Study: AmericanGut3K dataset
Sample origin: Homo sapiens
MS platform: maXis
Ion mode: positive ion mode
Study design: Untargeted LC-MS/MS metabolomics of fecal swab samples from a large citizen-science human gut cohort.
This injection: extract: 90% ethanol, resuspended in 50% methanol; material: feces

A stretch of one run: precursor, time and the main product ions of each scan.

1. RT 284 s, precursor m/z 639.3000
(639.3076; 1000),(301.1519; 490),(429.1664; 351),(517.2444; 259),(431.1812; 248),(637.2827; 244),(273.1640; 209),(516.2327; 198),(133.0830; 177),(587.2845; 151),(155.0700; 147),(329.1446; 139),(430.1794; 139),(229.1321; 105),(284.1553; 99),(287.1395; 97),(636.2499; 97),(289.1542; 95),(328.1444; 95),(221.1382; 91),(303.1361; 90),(327.1364; 90),(601.7220; 90),(177.1102; 88),(225.1009; 88),(288.0705; 88),(334.7622; 84),(341.1486; 80),(321.1577; 78),(333.1790; 78),(180.1337; 76),(414.1807; 76),(111.0852; 74),(204.0851; 72),(497.3349; 72),(136.9209; 70)

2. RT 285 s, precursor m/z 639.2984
(639.3017; 1000),(301.1543; 543),(516.2337; 295),(429.1652; 281),(431.1733; 249),(285.1212; 138),(329.1530; 132),(302.1602; 122),(413.1712; 122),(89.0586; 113),(288.1506; 111),(257.1262; 104),(514.2229; 104),(637.2719; 96),(243.1552; 93),(221.1409; 92),(498.2193; 92),(517.2441; 87),(299.1430; 83),(401.1675; 80),(430.1682; 78),(177.1123; 76),(273.1568; 75),(432.1896; 75),(209.1341; 72),(224.1352; 72),(587.2820; 72),(636.2941; 72),(240.1217; 71),(242.1335; 70),(301.1107; 70),(124.0850; 67),(198.0915; 67),(353.1564; 67),(383.1553; 64),(159.0989; 59)

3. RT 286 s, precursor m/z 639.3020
(639.3015; 1000),(301.1564; 553),(516.2408; 277),(431.1843; 274),(329.1461; 234),(429.1587; 232),(133.0831; 225),(637.2889; 144),(371.1561; 113),(413.1703; 101),(257.1307; 92),(302.1591; 91),(285.1266; 86),(244.1427; 73),(328.1379; 69),(429.2155; 69),(242.1400; 67),(271.1110; 66),(514.2309; 66),(289.1569; 65),(213.1439; 62),(314.6676; 62),(192.1008; 61),(305.1516; 60),(578.2523; 60),(509.3155; 56),(177.1166; 55),(213.0985; 55),(432.1799; 55),(159.1092; 53),(587.2744; 53),(286.1292; 52),(601.2737; 52),(631.0165; 52),(637.3779; 52),(369.0818; 51)

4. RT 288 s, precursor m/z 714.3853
(589.3039; 1000),(714.3879; 902),(464.2236; 858),(590.3060; 338),(465.2240; 254),(466.2371; 131),(299.1402; 121),(333.1863; 115),(301.1566; 101),(221.1412; 93),(288.2455; 88),(448.2265; 85),(591.2932; 82),(712.3448; 82),(197.1200; 77),(392.2000; 71),(393.1947; 71),(124.0786; 66),(391.1846; 66),(273.1672; 65),(591.3366; 65),(537.8028; 62),(539.2686; 62),(147.1197; 60),(276.1880; 60),(641.2482; 60),(250.1709; 58),(288.1621; 58),(294.2300; 58),(400.1930; 58),(522.2390; 58),(711.3696; 58),(306.1618; 57),(588.2912; 57),(87.0418; 55),(233.1666; 55)

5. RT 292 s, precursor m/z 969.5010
(583.2556; 1000),(584.2570; 324),(297.1237; 310),(583.7598; 99),(298.1247; 97),(585.2557; 69)

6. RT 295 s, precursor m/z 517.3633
(446.3270; 1000),(517.3632; 485),(447.3298; 388),(417.3360; 96),(399.3279; 51),(381.3166; 46),(448.3307; 41)

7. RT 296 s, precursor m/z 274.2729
(274.2763; 1000),(230.1058; 121),(260.8515; 95),(131.0518; 76),(259.1764; 67),(268.8845; 64),(106.0885; 57),(200.1542; 57),(261.1397; 55),(135.0346; 52),(159.0787; 48),(240.1333; 47),(264.1290; 45),(145.0980; 43),(262.2350; 43),(225.0363; 41),(256.2590; 41),(257.0983; 41),(232.1360; 40),(213.1858; 36),(272.7545; 34),(235.1003; 29),(264.0813; 29),(270.2205; 29),(171.1108; 28)

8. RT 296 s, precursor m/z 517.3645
(446.3278; 1000),(517.3634; 335),(447.3343; 304),(437.3062; 68),(481.2953; 58),(382.3213; 51),(383.2035; 51),(428.3134; 50),(417.3282; 49),(401.3434; 45)

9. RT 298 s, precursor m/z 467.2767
(467.2799; 1000),(147.1155; 440),(465.1989; 160),(387.1991; 152),(148.1261; 139),(409.1830; 136),(101.0591; 110),(465.2335; 104),(345.1617; 92),(179.0834; 79),(465.3004; 78),(137.0593; 74),(465.0883; 74),(414.3008; 68),(369.2813; 66),(409.2666; 66),(189.1677; 65),(429.3046; 65),(411.9855; 63),(206.0860; 61),(321.1585; 61),(163.1561; 60),(198.1087; 58),(207.1370; 58),(216.1062; 58),(217.1316; 58),(350.1960; 58),(424.4713; 58),(431.3326; 58),(465.7065; 58),(337.1925; 57),(165.1304; 55),(277.0930; 55),(292.2683; 55),(422.1466; 55),(312.2783; 52)

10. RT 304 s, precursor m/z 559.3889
(171.1382; 1000),(541.3668; 198),(559.3926; 128),(172.1437; 121),(133.0854; 93),(542.3555; 72),(177.1131; 63),(89.0575; 51)

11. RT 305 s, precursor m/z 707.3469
(707.3442; 1000),(459.1967; 883),(458.1824; 852),(582.2579; 773),(457.1753; 458),(460.1942; 417),(431.1987; 249),(583.2601; 240),(397.1513; 227),(385.1622; 218),(441.1930; 211),(442.1861; 202),(358.1655; 170),(197.0972; 164),(318.1631; 164),(131.0662; 161),(337.1472; 148),(326.1784; 145),(565.2666; 145),(355.1104; 139),(509.3247; 139),(201.1628; 129),(414.2098; 129),(399.1674; 126),(413.1850; 126),(172.0943; 123),(175.1133; 123),(271.1688; 123),(168.0815; 120),(369.1921; 120),(490.3337; 120),(223.1195; 117),(238.1303; 117),(704.3397; 117),(307.0356; 114),(269.1459; 110)

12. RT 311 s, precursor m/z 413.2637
(413.2649; 1000),(411.2023; 349),(395.2962; 210),(169.0990; 141),(197.1343; 120),(411.2872; 100),(131.0794; 96),(392.1407; 94),(200.1631; 86),(410.7008; 82),(394.8681; 78),(122.0286; 76),(297.2224; 76),(127.1144; 73),(358.2608; 73),(215.1798; 71),(269.1965; 71),(145.0976; 69),(219.1455; 69),(327.0943; 69),(411.3622; 69),(211.0977; 67),(249.0943; 67),(272.1284; 67),(375.2739; 67),(107.0840; 65),(109.1013; 65),(115.0530; 65),(169.0708; 65),(317.3904; 65),(232.1721; 63),(239.1854; 63),(297.1604; 63),(283.2024; 61),(251.1827; 59),(320.1977; 59)

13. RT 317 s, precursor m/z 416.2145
(119.0848; 1000),(135.0793; 132),(120.0877; 127)

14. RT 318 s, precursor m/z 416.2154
(119.0848; 1000),(135.0800; 153),(120.0887; 116),(416.2155; 50)

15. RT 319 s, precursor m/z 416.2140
(119.0849; 1000),(135.0788; 169),(120.0885; 146),(416.2156; 45)

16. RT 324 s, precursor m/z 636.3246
(199.1487; 1000),(559.2751; 575),(259.1680; 481),(636.3193; 344),(313.2754; 284),(320.1996; 279),(257.1933; 252),(314.2731; 252),(200.1526; 212),(121.1001; 204),(319.1927; 168),(143.0839; 166),(133.0837; 163),(558.2975; 163),(115.0511; 159),(560.2661; 159),(133.1038; 144),(260.1711; 142),(497.2823; 137),(579.2830; 137),(437.8254; 132),(117.0716; 127),(183.1213; 127),(258.1930; 123),(144.0774; 120),(317.2283; 115),(176.1147; 113),(557.2942; 111),(145.1038; 106),(259.2043; 106),(299.1880; 106),(519.2642; 106),(634.3721; 106),(239.1704; 103),(499.2539; 101),(119.0817; 99)

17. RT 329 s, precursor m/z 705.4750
(373.2721; 1000),(355.2623; 961),(357.2792; 469),(337.2533; 327),(374.2786; 282),(356.2653; 233),(358.2848; 153),(261.1872; 66),(375.2847; 58),(159.1162; 49),(319.2423; 49),(229.1593; 47),(213.1614; 41)

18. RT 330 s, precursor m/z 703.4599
(355.2630; 1000),(373.2737; 891),(337.2521; 309),(374.2774; 272),(356.2664; 221),(357.2763; 98),(338.2540; 65),(213.1633; 59),(247.1708; 54),(173.1331; 44),(229.1574; 44),(375.2860; 41)

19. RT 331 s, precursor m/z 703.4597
(355.2627; 1000),(373.2722; 912),(337.2512; 363),(356.2653; 229),(374.2761; 191),(357.2723; 85),(338.2552; 79),(319.2439; 63),(285.2203; 50),(375.2804; 48),(185.1323; 47),(159.1198; 45),(227.1793; 44),(339.2623; 43),(145.1035; 42)

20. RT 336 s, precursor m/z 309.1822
(309.1834; 1000),(293.2434; 56),(152.1517; 54),(259.2142; 54),(290.9008; 52),(85.1007; 51),(144.0064; 51),(196.0745; 51),(127.0362; 47),(152.0220; 47),(229.1937; 45),(123.1145; 43),(265.2239; 43),(292.2661; 43),(177.1243; 40),(238.0331; 40),(85.0277; 38),(131.0818; 36),(306.1500; 33),(291.2619; 29)

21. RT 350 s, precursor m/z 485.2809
(313.2755; 1000),(314.2776; 202),(419.1765; 167),(401.1688; 120),(437.1861; 111),(449.2673; 77),(467.2725; 65),(155.0090; 59),(483.2763; 49),(424.1811; 46),(442.1959; 45),(447.3490; 42),(277.0039; 41)

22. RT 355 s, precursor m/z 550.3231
(357.1921; 1000),(177.1245; 543),(547.3559; 263),(133.0857; 210),(358.1947; 199),(548.3951; 169),(271.8406; 139),(297.1680; 131),(459.2257; 131),(135.1148; 126),(159.1135; 126),(281.1771; 121),(95.0840; 119),(308.6741; 119),(425.2652; 116),(548.3319; 114),(254.1208; 111),(505.3081; 111),(238.0627; 101),(195.1373; 96),(481.2625; 96),(81.0729; 93),(89.0517; 93),(153.0788; 93),(266.1832; 91),(414.7540; 91),(469.3240; 91),(529.3635; 91),(177.0895; 88),(469.7661; 88),(512.8358; 88),(550.3271; 88),(313.1739; 86),(382.7585; 86),(498.8525; 86),(531.3406; 86)

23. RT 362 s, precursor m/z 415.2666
(415.2672; 1000),(373.2723; 32),(357.2617; 21),(397.3111; 19),(97.0645; 14),(177.1650; 14),(121.1035; 14),(109.0628; 13),(399.3329; 11),(107.0838; 9),(370.2504; 7),(117.0678; 7),(163.1083; 6),(339.2645; 6),(135.1145; 6),(161.0965; 6),(367.2132; 6),(123.1201; 6),(157.1015; 6),(300.2116; 6),(237.1862; 5),(398.3188; 5),(123.0835; 5),(273.1882; 5),(275.1096; 5),(297.2461; 5)

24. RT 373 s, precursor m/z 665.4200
(133.0849; 1000),(89.0581; 801),(177.1113; 637),(665.4227; 538),(221.1365; 277),(247.2055; 267),(121.0634; 264),(663.7684; 257),(85.0997; 256),(660.0784; 246),(124.0803; 238),(291.2307; 228),(166.0900; 178),(87.0427; 158),(658.0939; 155),(659.7484; 142),(80.0532; 137),(451.2280; 134),(660.4114; 128),(658.7631; 125),(131.0717; 124),(190.1192; 119),(407.2037; 119),(127.1462; 117),(102.0658; 115),(265.1647; 112),(175.1003; 105),(146.0928; 103),(199.1238; 99),(661.7418; 96),(188.1019; 96),(254.1428; 96),(308.7237; 95),(495.2559; 92),(209.1161; 91),(165.0880; 89)

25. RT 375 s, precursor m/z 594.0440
(133.0847; 1000),(89.0584; 954),(177.1115; 885),(221.1372; 485),(85.0991; 339),(592.3785; 335),(592.0465; 318),(199.1250; 283),(291.2317; 278),(188.1017; 270),(121.0630; 268),(127.1476; 246),(232.1286; 224),(586.3702; 223),(247.2056; 216),(165.0899; 203),(155.0976; 201),(166.0895; 200),(254.1429; 199),(87.0423; 193),(124.0799; 187),(144.0767; 185),(117.0903; 182),(265.1626; 158),(301.1521; 152),(243.1520; 147),(175.0943; 141),(586.7056; 140),(146.0927; 137),(311.2029; 137),(588.0202; 127),(209.1179; 121),(134.0878; 114),(451.2311; 110),(495.2534; 103),(102.0669; 103)

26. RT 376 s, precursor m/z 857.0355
(854.5597; 1000),(855.0591; 921),(857.0372; 877),(133.0858; 493),(89.0579; 351),(177.1113; 264),(247.2043; 207),(853.5814; 179),(291.2303; 147),(87.0421; 93),(846.0476; 87),(221.1375; 72),(144.0767; 68),(451.2303; 61),(407.2010; 59),(121.0642; 59),(85.1006; 58),(175.0949; 58),(265.1607; 54),(248.2074; 50),(147.0788; 49),(124.0811; 47),(131.0683; 47),(854.4595; 46),(292.2397; 45),(166.0906; 43),(495.2522; 42),(90.0642; 40),(193.1205; 40)

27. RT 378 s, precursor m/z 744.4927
(744.4940; 1000),(133.0852; 509),(89.0583; 377),(247.2058; 276),(291.2321; 187),(177.1117; 186),(735.9808; 183),(736.4835; 175),(165.0889; 107),(738.9568; 105),(407.2040; 94),(736.9891; 91),(121.0642; 88),(221.1366; 83),(738.4630; 83),(147.0783; 74),(451.2319; 57),(248.2099; 57),(85.0999; 55),(87.0428; 54),(495.2515; 54),(175.0952; 49),(149.0950; 47),(363.1820; 44),(292.2331; 43),(166.0891; 40),(539.2899; 39),(155.1005; 38),(131.0710; 37),(178.1161; 35),(739.4619; 35),(298.1725; 33),(80.0536; 33),(127.1464; 32)

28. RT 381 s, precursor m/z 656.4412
(227.2005; 1000),(656.4426; 495),(133.0852; 233),(647.9288; 198),(89.0585; 197),(648.4283; 138),(641.4496; 120),(177.1115; 116),(228.2034; 106),(247.2060; 106),(291.2314; 65),(650.4061; 59),(650.9077; 55),(648.9261; 50),(121.0627; 50),(87.0426; 48),(221.1397; 41)

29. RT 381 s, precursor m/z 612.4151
(227.2005; 1000),(89.0589; 148),(133.0855; 147),(612.4123; 135),(597.4209; 122),(603.9017; 104),(228.2045; 89),(604.4059; 75),(177.1109; 71),(606.3818; 62),(247.2050; 49),(291.2292; 47)

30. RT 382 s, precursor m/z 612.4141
(227.2003; 1000),(597.4214; 216),(612.4164; 208),(133.0855; 167),(228.2045; 149),(603.9019; 145),(89.0586; 139),(604.4044; 105),(177.1111; 105),(606.3799; 98),(291.2324; 61),(598.4267; 57),(606.8833; 42),(247.2050; 41),(604.9038; 41)
